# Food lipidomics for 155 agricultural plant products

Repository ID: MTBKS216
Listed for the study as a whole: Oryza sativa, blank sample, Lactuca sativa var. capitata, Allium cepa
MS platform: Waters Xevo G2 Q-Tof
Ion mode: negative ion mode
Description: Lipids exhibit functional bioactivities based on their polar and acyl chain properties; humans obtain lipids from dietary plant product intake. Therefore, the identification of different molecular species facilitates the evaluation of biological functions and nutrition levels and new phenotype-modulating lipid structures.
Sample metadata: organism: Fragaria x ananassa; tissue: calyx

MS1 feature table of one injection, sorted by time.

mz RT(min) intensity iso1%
221.845 0.12 8.4e2 -
221.842 0.19 7.0e2 -
577.134 0.24 7.5e4 34
865.197 0.24 2.8e4 51
331.076 0.24 7.0e3 -
285.062 0.24 5.5e3 -
863.187 0.24 4.9e3 53
720.157 0.24 2.8e3 70
1154.263 0.24 1.7e3 78
864.698 0.24 1.4e3 -
721.158 0.24 1.2e3 -
289.071 0.27 3.0e5 17
142.998 0.27 4.1e4 -
173.008 0.27 4.0e4 -
463.088 0.27 2.0e4 -
287.055 0.27 1.8e4 15
245.081 0.27 1.2e4 -
112.987 0.27 1.1e4 -
425.087 0.27 1.0e4 24
575.119 0.27 8.3e3 61
435.115 0.27 7.5e3 -
561.140 0.27 7.3e3 30
451.103 0.27 7.3e3 22
461.075 0.27 6.6e3 -
445.146 0.27 5.5e3 -
849.205 0.27 5.2e3 -
125.024 0.27 2.9e3 -
129.019 0.27 2.9e3 -
325.093 0.27 2.8e3 -
303.050 0.27 2.6e3 -
111.009 0.27 2.0e3 -
439.067 0.27 1.9e3 -
100.934 0.27 1.4e3 -
158.977 0.27 1.3e3 -
167.035 0.27 8.2e2 -
151.038 0.27 7.5e2 -
447.058 0.30 1.6e4 22
477.068 0.30 1.1e4 24
191.056 0.30 7.1e3 -
271.060 0.30 6.0e3 -
594.133 0.30 5.4e3 -
161.045 0.30 5.2e3 -
598.257 0.30 4.1e3 -
117.018 0.30 2.2e3 -
179.056 0.30 2.1e3 -
299.018 0.30 1.9e3 -
415.232 0.30 1.4e3 -
433.041 0.30 9.6e2 -
417.248 0.34 1.7e4 23
463.255 0.34 1.5e4 23
300.999 0.34 1.2e4 14
461.238 0.34 2.8e3 28
453.226 0.34 2.3e3 -
191.021 0.34 1.8e3 -
455.218 0.34 1.0e3 -
695.400 0.38 4.3e4 47
649.393 0.38 1.6e3 49
480.244 0.38 1.5e3 -
712.394 0.41 1.1e4 45
227.129 0.41 7.8e3 -
710.385 0.41 1.4e3 -
238.100 0.41 7.7e2 -
685.370 0.42 2.4e3 46
693.386 0.42 2.4e3 52
448.055 0.45 9.5e2 -
300.999 0.48 3.1e3 -
180.837 0.52 1.4e3 -
549.346 0.52 1.2e3 57
133.013 0.52 7.2e2 -
502.327 0.53 1.4e3 -
501.321 0.56 3.8e3 -
503.337 0.57 1.8e4 34
445.241 0.57 1.1e3 -
502.319 0.61 1.2e3 -
176.843 0.61 1.2e3 -
447.061 0.65 1.6e3 -
180.841 0.65 9.1e2 -
549.347 0.65 8.7e2 -
445.245 0.67 8.8e2 -
504.342 0.69 1.3e3 -
501.326 0.70 1.1e3 -
679.404 0.71 8.8e2 -
176.844 0.73 1.1e3 -
477.058 0.75 8.2e2 -
191.020 0.78 7.2e2 -
528.296 0.78 7.1e2 32
603.391 0.79 2.1e3 -
447.054 0.80 1.3e3 -
527.286 0.81 2.7e3 43
485.324 0.82 1.3e3 -
485.330 0.82 1.0e3 -
517.256 0.88 8.8e2 -
544.273 0.90 2.0e3 -
545.285 0.90 7.4e2 -
178.842 0.92 2.4e3 -
300.997 0.93 1.5e3 -
1518.957 0.93 1.1e3 -
487.342 0.94 8.9e4 35
977.698 0.94 3.8e3 27
265.146 0.94 1.7e3 -
